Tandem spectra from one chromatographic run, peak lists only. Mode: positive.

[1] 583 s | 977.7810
TALL at m/z 659.181; 660.185.
MEDIUM at m/z 637.202.
SHORT at m/z 147.093; 337.222; 581.150; 582.146; 638.203; 661.188.

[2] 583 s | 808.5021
TALL at m/z 146.967; 184.056; 808.502.
MEDIUM at m/z 603.475; 625.455; 626.455; 749.432; 750.436.
SHORT at m/z 124.987; 173.062; 185.059; 186.059; 207.977; 443.208; 604.473; 627.458.

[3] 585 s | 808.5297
TALL at m/z 146.973; 184.061; 625.475; 808.528.
MEDIUM at m/z 603.492; 604.498; 626.478; 627.482; 749.459; 750.462.
SHORT at m/z 109.094; 147.979; 185.065; 502.289; 506.333; 624.472; 751.466; 752.465.

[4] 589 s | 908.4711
TALL at m/z 305.969; 908.473.
MEDIUM at m/z 107.850; 283.007; 284.010; 303.979; 306.969; 307.967; 337.257; 583.269; 603.517; 627.508; 629.528; 651.510; 808.545.
SHORT at m/z 146.975; 155.189; 524.295.

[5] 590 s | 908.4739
TALL at m/z 305.968.
MEDIUM at m/z 104.102; 283.013; 306.967; 908.469.
SHORT at m/z 204.076; 245.775; 300.785; 369.969; 370.172; 464.359; 552.229; 590.250; 624.563; 627.510; 629.537; 649.491; 696.911.

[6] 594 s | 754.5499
TALL at m/z 184.068.
MEDIUM at m/z 146.978; 155.103; 161.124; 185.072; 337.156; 361.261; 362.261; 363.278; 364.282; 392.278; 603.520; 667.274.
SHORT at m/z 139.052; 163.147; 187.003; 204.179; 506.362.

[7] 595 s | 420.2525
TALL at m/z 130.996; 163.012; 184.065; 188.999.
MEDIUM at m/z 124.998; 140.983; 149.021; 152.991; 157.008; 163.991; 167.007; 172.985; 174.986; 179.007; 185.006; 239.046; 258.003; 334.158.

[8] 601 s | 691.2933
TALL at m/z 691.296.
MEDIUM at m/z 604.517.
SHORT at m/z 71.053; 184.071; 192.170; 193.110; 201.828; 245.125; 332.253; 334.235; 350.881; 365.290; 392.309; 502.700; 504.480; 509.699; 635.229; 636.241.

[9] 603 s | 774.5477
TALL at m/z 184.069.
MEDIUM at m/z 339.275; 633.563; 756.538.
SHORT at m/z 95.083; 104.108; 125.000; 146.980; 151.096; 185.072; 340.281; 343.164; 387.282; 428.757; 592.525; 631.552; 634.559; 757.532.

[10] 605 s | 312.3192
TALL at m/z 312.320.
MEDIUM at m/z 106.063; 116.107; 139.108; 148.084; 172.091; 179.006; 184.074; 191.111; 195.892; 230.132; 236.031.
SHORT at m/z 109.107; 155.081; 173.122; 185.011; 233.221; 293.254.

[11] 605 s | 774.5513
TALL at m/z 184.070.
MEDIUM at m/z 185.073; 339.284; 603.516; 633.574.
SHORT at m/z 153.080; 183.955; 194.999; 340.279; 478.330; 496.486; 618.197; 629.537; 630.557; 632.678; 757.517; 757.554; 772.611.

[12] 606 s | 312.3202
TALL at m/z 312.320.
MEDIUM at m/z 91.051; 122.030; 131.003; 133.970; 135.121; 148.086; 149.019; 172.088; 174.989; 189.102; 195.135; 199.025; 219.069; 256.101; 274.913; 280.092; 310.299.

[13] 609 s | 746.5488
TALL at m/z 184.069; 605.536; 606.537.
MEDIUM at m/z 265.244; 308.289; 607.543.
SHORT at m/z 95.084; 97.098; 109.099; 111.114; 137.130; 266.247; 267.261; 309.286; 341.297; 603.524; 604.525; 744.563.

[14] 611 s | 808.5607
TALL at m/z 146.979; 184.069; 625.499; 749.488; 808.559.
MEDIUM at m/z 465.225; 603.516; 604.522; 626.502; 750.490.
SHORT at m/z 267.260; 469.255; 605.524; 627.503; 751.495.

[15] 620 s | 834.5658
TALL at m/z 146.976; 184.066.
MEDIUM at m/z 185.071; 605.533; 630.545; 650.504; 651.509; 652.508; 652.573; 653.518; 763.835; 774.458; 775.495; 834.561.
SHORT at m/z 204.068; 309.105; 507.357; 831.510.

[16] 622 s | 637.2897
TALL at m/z 165.019; 353.158; 581.228; 637.291.
MEDIUM at m/z 151.029; 191.964; 229.081; 239.064; 241.043; 297.102; 301.114; 311.140; 354.164; 360.220; 415.332; 525.174; 582.228; 585.739.

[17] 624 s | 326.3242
TALL at m/z 256.249; 326.325.
MEDIUM at m/z 84.994; 117.952; 138.120; 139.103; 151.138; 155.165; 160.091; 184.010; 195.985; 205.849; 212.860; 245.876; 247.895; 263.897; 270.264; 310.223.

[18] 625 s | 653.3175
TALL at m/z 653.317.
MEDIUM at m/z 367.190; 597.263.
SHORT at m/z 161.030; 184.069; 255.065; 281.124; 311.130; 335.170; 337.182; 353.175; 368.193; 385.201; 447.151; 449.177; 598.261; 637.329; 638.327.

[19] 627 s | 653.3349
TALL at m/z 653.334.
MEDIUM at m/z 149.032; 159.092; 163.017; 184.074; 255.079; 281.131; 367.207; 598.287.
SHORT at m/z 124.074; 140.071; 179.051; 247.039; 303.252; 323.187; 365.295; 385.212; 597.265.

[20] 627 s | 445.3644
TALL at m/z 445.363.
MEDIUM at m/z 109.105; 141.005; 153.014; 163.016; 176.928; 183.045; 184.075; 190.999; 193.060; 195.933; 211.005; 213.942; 222.046; 226.036; 228.941; 284.959; 386.228.

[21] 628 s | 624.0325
TALL at m/z 622.029.
MEDIUM at m/z 540.007.
SHORT at m/z 477.989; 558.014.

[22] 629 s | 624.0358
TALL at m/z 622.032.
MEDIUM at m/z 540.008.
SHORT at m/z 393.972; 413.980; 455.990; 475.994; 477.992; 558.018; 624.036.

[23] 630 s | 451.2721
TALL at m/z 451.272.
MEDIUM at m/z 309.149.
SHORT at m/z 163.014; 168.055; 181.020; 183.995; 184.071; 207.155; 215.036; 218.049; 243.021; 265.209; 269.182; 312.243; 359.227; 395.265; 398.949; 425.501.

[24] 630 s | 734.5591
TALL at m/z 184.070; 554.502.
MEDIUM at m/z 264.263; 282.274; 283.277; 300.283; 536.489; 555.504; 572.510; 573.516.
SHORT at m/z 185.076; 254.244; 301.296; 318.299; 344.267; 396.483; 556.506; 734.559.

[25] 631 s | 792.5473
TALL at m/z 184.070; 605.538; 606.541.
MEDIUM at m/z 95.085; 185.074; 186.074; 265.248; 339.281; 352.278; 607.544.
SHORT at m/z 123.116; 155.010; 267.264; 340.281; 341.299; 342.300; 354.290; 789.594.

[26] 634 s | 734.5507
TALL at m/z 184.069.
MEDIUM at m/z 185.076; 554.502.
SHORT at m/z 101.888; 124.994; 179.006; 264.264; 270.285; 282.269; 316.272; 333.138; 387.184; 421.747; 478.311; 536.492; 555.499; 572.502; 573.512.

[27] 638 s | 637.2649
TALL at m/z 637.263.
MEDIUM at m/z 449.119; 581.207; 582.201.
SHORT at m/z 147.108; 163.005; 175.004; 184.062; 215.132; 271.188; 272.192; 295.091; 296.098; 369.165; 393.059; 450.123; 451.115; 581.276.

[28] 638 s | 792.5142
TALL at m/z 184.062; 605.511; 606.514.
MEDIUM at m/z 185.065; 186.067; 267.251; 339.266; 341.284; 352.262; 607.518.
SHORT at m/z 135.109; 265.236; 354.275; 603.499; 604.500; 605.618; 608.517; 788.553.

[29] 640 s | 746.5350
TALL at m/z 184.066; 605.522; 606.524.
SHORT at m/z 95.081; 97.098; 109.096; 124.996; 135.112; 185.068; 265.242; 267.253; 308.282; 339.271; 341.297; 342.292; 607.525.

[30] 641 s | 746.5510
TALL at m/z 184.069; 605.534; 606.537.
MEDIUM at m/z 265.246; 607.539.
SHORT at m/z 95.084; 109.099; 121.101; 124.996; 135.114; 185.072; 247.236; 308.284; 309.291; 339.282; 341.296; 604.520; 744.573.

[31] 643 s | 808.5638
TALL at m/z 146.979; 184.070; 808.563.
MEDIUM at m/z 603.517; 625.500; 626.505; 749.489.
SHORT at m/z 185.073; 604.522; 627.505; 750.495.

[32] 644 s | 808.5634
TALL at m/z 146.979; 184.070.
MEDIUM at m/z 603.518; 625.504; 626.503; 749.495; 750.496; 808.561.
SHORT at m/z 207.996; 604.525; 627.512.

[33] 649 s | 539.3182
TALL at m/z 539.317.
MEDIUM at m/z 123.113; 136.937; 170.975; 171.087; 184.073; 199.052; 214.114; 221.034; 239.096; 259.050; 264.258; 272.944; 295.147; 300.175.
SHORT at m/z 169.013; 193.190; 309.126.

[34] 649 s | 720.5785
TALL at m/z 184.071.
MEDIUM at m/z 185.075; 256.258; 264.266; 282.275; 300.284; 318.297; 538.510; 539.520; 556.521.
SHORT at m/z 124.999; 257.267; 265.252; 266.260; 283.278; 557.523; 718.549; 720.576.

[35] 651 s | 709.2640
TALL at m/z 184.069; 185.073; 709.260.
MEDIUM at m/z 126.003; 186.072; 190.106; 246.010; 264.266; 327.225; 331.091; 577.153; 633.227; 688.681; 692.489; 706.580.
SHORT at m/z 127.000; 403.123; 689.275.

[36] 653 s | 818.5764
TALL at m/z 184.071.
MEDIUM at m/z 185.075; 633.571; 634.579.
SHORT at m/z 124.996; 137.131; 186.072; 265.246; 352.280; 603.518; 629.551; 631.554; 632.554; 635.586.

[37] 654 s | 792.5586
TALL at m/z 184.073; 605.546; 606.551.
MEDIUM at m/z 185.075; 265.252; 352.282; 607.551.
SHORT at m/z 109.101; 111.116; 121.103; 186.076; 267.267; 339.287; 340.293; 341.304; 353.286; 355.297; 789.593.

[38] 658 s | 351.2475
TALL at m/z 184.072; 264.265.
MEDIUM at m/z 124.999; 125.099; 137.105; 265.270; 305.250.
SHORT at m/z 98.984; 110.098; 148.091; 162.874; 230.142; 236.242; 250.826; 252.999; 266.271; 287.206; 309.156.

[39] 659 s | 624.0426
TALL at m/z 622.040.
MEDIUM at m/z 540.015.
SHORT at m/z 393.976; 455.995; 477.999; 558.026; 624.045.

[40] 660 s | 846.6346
TALL at m/z 184.077; 659.607; 661.624; 662.624.
MEDIUM at m/z 121.107; 146.005; 186.080; 240.073; 247.253; 265.257; 352.287; 397.370; 410.367; 475.181; 605.563; 657.587; 660.608; 771.978.

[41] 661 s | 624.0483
TALL at m/z 622.043.
MEDIUM at m/z 540.018.
SHORT at m/z 393.981; 455.997; 476.004; 477.999; 558.029.

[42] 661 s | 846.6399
TALL at m/z 184.078; 265.258; 659.609; 660.617; 661.624; 662.632.
MEDIUM at m/z 55.070; 95.088; 121.104; 127.064; 160.103; 168.072; 204.091; 220.109; 303.307; 339.300; 342.351; 352.292.

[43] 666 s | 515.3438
TALL at m/z 291.085; 347.151; 403.214.
MEDIUM at m/z 184.074; 197.046; 271.116; 292.089; 309.335; 335.132; 348.156; 404.217; 459.276; 460.281; 513.418.
SHORT at m/z 112.890; 196.035; 309.143; 367.329.

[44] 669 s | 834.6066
TALL at m/z 184.076; 651.540.
MEDIUM at m/z 146.984; 652.540; 775.534; 834.605.
SHORT at m/z 185.078; 186.078; 506.371; 561.353; 600.806; 604.561; 616.397; 618.410; 629.556; 653.552; 776.535; 776.586.

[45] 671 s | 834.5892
TALL at m/z 146.981; 184.071.
MEDIUM at m/z 651.523; 652.535; 775.516; 776.517; 834.593.
SHORT at m/z 121.099; 163.150; 185.075; 563.345; 575.357; 629.538; 630.547; 649.588; 652.593; 747.512; 832.573.

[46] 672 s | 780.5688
TALL at m/z 184.070; 389.297.
MEDIUM at m/z 146.979; 185.073; 390.299; 392.279; 413.247; 598.479; 599.501; 723.477.
SHORT at m/z 147.115; 292.087; 307.296; 358.298; 387.278; 391.332; 639.559; 721.453.

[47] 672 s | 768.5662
TALL at m/z 146.977; 184.069; 631.558; 709.495.
MEDIUM at m/z 120.964; 164.006; 184.098; 185.072; 195.000; 341.298; 495.395; 563.529; 564.533; 606.550; 628.520; 629.532; 638.419; 710.506.

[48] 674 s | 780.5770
TALL at m/z 184.072; 389.300.
MEDIUM at m/z 146.981; 390.304; 392.291; 639.559.
SHORT at m/z 125.000; 185.075; 186.074; 264.265; 274.087; 307.297; 387.283; 575.488; 577.507; 597.481; 721.470; 723.489.

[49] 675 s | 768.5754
TALL at m/z 184.072.
MEDIUM at m/z 120.962; 146.981; 164.005; 184.016; 185.077; 195.000; 255.226; 297.338; 495.393; 563.530; 585.530; 629.537; 631.555; 709.502; 766.558; 768.585.
SHORT at m/z 184.129.

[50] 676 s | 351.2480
TALL at m/z 125.000; 184.072.
MEDIUM at m/z 64.010; 147.117; 148.085; 154.976; 162.995; 174.994; 175.997; 186.999; 198.226; 230.141; 250.256; 251.903; 264.266; 265.269; 333.164; 349.183.

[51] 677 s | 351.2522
TALL at m/z 184.074.
MEDIUM at m/z 98.984; 111.118; 125.001; 125.084; 132.002; 149.052; 179.146; 189.111; 199.030; 223.022; 230.138; 231.142; 258.897; 264.267; 304.271; 321.199; 349.192.

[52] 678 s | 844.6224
TALL at m/z 184.078; 659.612; 660.615; 661.626.
MEDIUM at m/z 104.108; 146.987; 155.020; 165.170; 185.082; 208.001; 217.158; 247.246; 264.277; 352.291; 584.249; 605.570; 655.579; 662.629.

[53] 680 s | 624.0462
TALL at m/z 622.043.
MEDIUM at m/z 540.017.
SHORT at m/z 393.980; 476.001; 478.001; 558.028.

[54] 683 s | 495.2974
TALL at m/z 495.297.
MEDIUM at m/z 184.077; 293.163; 449.495.
SHORT at m/z 107.048; 111.084; 135.070; 140.064; 155.011; 157.013; 185.080; 207.886; 235.098; 248.992; 285.969; 329.018; 335.016; 410.097.

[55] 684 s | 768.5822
TALL at m/z 146.982; 184.074.
MEDIUM at m/z 185.076; 195.005; 361.283; 423.354; 438.234; 467.374; 468.375; 469.370; 563.541; 585.522; 629.547; 631.565; 709.504; 711.526; 766.553; 768.581.

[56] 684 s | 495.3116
TALL at m/z 495.310.
MEDIUM at m/z 184.077.
SHORT at m/z 56.917; 104.106; 142.990; 149.072; 158.040; 185.083; 202.023; 208.023; 220.189; 290.966; 297.935; 342.326; 343.176; 413.420; 485.063; 493.319.

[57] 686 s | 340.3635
TALL at m/z 340.363.
MEDIUM at m/z 102.091; 141.000; 143.002; 143.087; 147.124; 153.132; 158.157; 159.977; 166.935; 169.976; 186.188; 186.978; 219.216; 228.233; 296.164; 297.172; 338.349.

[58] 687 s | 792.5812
TALL at m/z 184.077; 605.563; 606.566.
MEDIUM at m/z 185.081; 607.566.
SHORT at m/z 95.087; 121.104; 186.081; 247.247; 265.259; 267.270; 339.299; 341.312; 352.290; 604.551.

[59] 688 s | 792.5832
TALL at m/z 184.078; 605.563; 606.565.
MEDIUM at m/z 185.081; 339.296; 341.310; 607.568.
SHORT at m/z 109.105; 135.118; 149.138; 186.083; 265.259; 267.272; 268.278; 352.290; 354.307; 421.280; 608.572.

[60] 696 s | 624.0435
TALL at m/z 622.039.
MEDIUM at m/z 540.016.
SHORT at m/z 393.977; 413.984; 455.994; 476.002; 477.996; 558.025.

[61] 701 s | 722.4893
TALL at m/z 184.068; 359.245.
MEDIUM at m/z 121.097; 131.083; 135.075; 145.096; 185.071; 266.268; 360.250; 361.259; 364.254; 420.271; 578.506; 666.460; 719.577; 720.559.
SHORT at m/z 129.051; 482.249.

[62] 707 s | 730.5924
TALL at m/z 184.078; 339.298.
MEDIUM at m/z 266.261; 307.307; 308.304; 340.302; 367.332; 392.307; 589.565.
SHORT at m/z 125.006; 135.121; 146.989; 149.136; 313.284; 341.311; 523.488; 545.481; 549.495.

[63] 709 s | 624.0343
TALL at m/z 622.030.
MEDIUM at m/z 540.006.
SHORT at m/z 393.972; 413.980; 455.988; 475.993; 477.990; 558.017.

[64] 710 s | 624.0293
TALL at m/z 622.025.
MEDIUM at m/z 540.001.
SHORT at m/z 393.967; 413.974; 455.980; 475.990; 477.986; 558.011.

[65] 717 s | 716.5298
TALL at m/z 575.507; 576.510.
MEDIUM at m/z 123.118; 184.075; 239.240; 306.282; 577.517.
SHORT at m/z 95.089; 121.101; 135.123; 137.134; 137.152; 162.137; 175.151; 237.222; 263.242; 282.284; 313.274.

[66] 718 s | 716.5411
TALL at m/z 575.518; 576.522.
MEDIUM at m/z 121.105; 184.078; 239.240; 577.527.
SHORT at m/z 109.105; 123.119; 135.121; 149.136; 263.242; 282.283; 306.286; 313.282; 319.268; 337.283; 338.288; 578.524.

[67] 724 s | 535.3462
TALL at m/z 535.346.
MEDIUM at m/z 152.999; 153.075; 228.001; 252.182; 257.241; 272.001; 282.279; 291.019; 300.119; 303.240; 349.014; 357.254; 359.312; 393.070; 485.140; 493.342; 533.477.

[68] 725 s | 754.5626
TALL at m/z 146.986; 184.079; 754.556.
MEDIUM at m/z 337.293; 339.300; 361.288; 362.292; 363.303; 364.278; 369.372; 392.301; 549.501; 571.489; 572.487; 695.488; 696.488.
SHORT at m/z 307.313; 367.332.

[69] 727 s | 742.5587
TALL at m/z 184.079; 601.537; 602.539.
MEDIUM at m/z 111.120; 121.107; 265.261; 338.280; 381.301; 603.549; 605.569.
SHORT at m/z 137.145; 151.153; 183.934; 266.265; 306.289; 308.022; 339.299; 604.546.

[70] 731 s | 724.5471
TALL at m/z 361.283.
MEDIUM at m/z 171.117; 184.080; 279.277; 362.287; 364.269; 583.527.
SHORT at m/z 95.088; 109.104; 119.091; 129.059; 203.186; 266.294; 269.233; 287.244; 330.288; 363.296; 584.525.

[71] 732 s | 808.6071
TALL at m/z 184.079.
MEDIUM at m/z 146.987; 208.004; 361.283; 627.550; 751.540; 808.601.
SHORT at m/z 185.081; 603.555; 604.550; 605.564; 621.506; 625.538; 628.556; 750.533; 752.543; 805.572.

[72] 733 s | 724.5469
TALL at m/z 361.284; 364.270.
MEDIUM at m/z 119.090; 121.104; 147.120; 184.080; 203.187; 266.292; 269.233; 279.276; 362.287; 583.524.
SHORT at m/z 133.105; 157.104; 175.155; 261.265; 280.279; 438.312.

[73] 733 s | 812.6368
TALL at m/z 184.079.
MEDIUM at m/z 146.987; 208.006; 627.549; 628.552; 751.543; 810.619; 812.635.
SHORT at m/z 185.082; 341.311; 605.565; 629.569; 752.549.

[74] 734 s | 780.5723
TALL at m/z 146.986; 184.078; 597.497; 721.494; 780.572.
MEDIUM at m/z 185.085; 575.517; 598.500; 722.497.
SHORT at m/z 361.284; 387.302; 389.314; 465.246; 478.360; 576.521; 599.505; 601.527; 723.507.

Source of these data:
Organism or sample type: Homo sapiens
Instrument: maXis
Material: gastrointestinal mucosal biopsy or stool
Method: organic extract, maXis
Project: Human dataset
Repository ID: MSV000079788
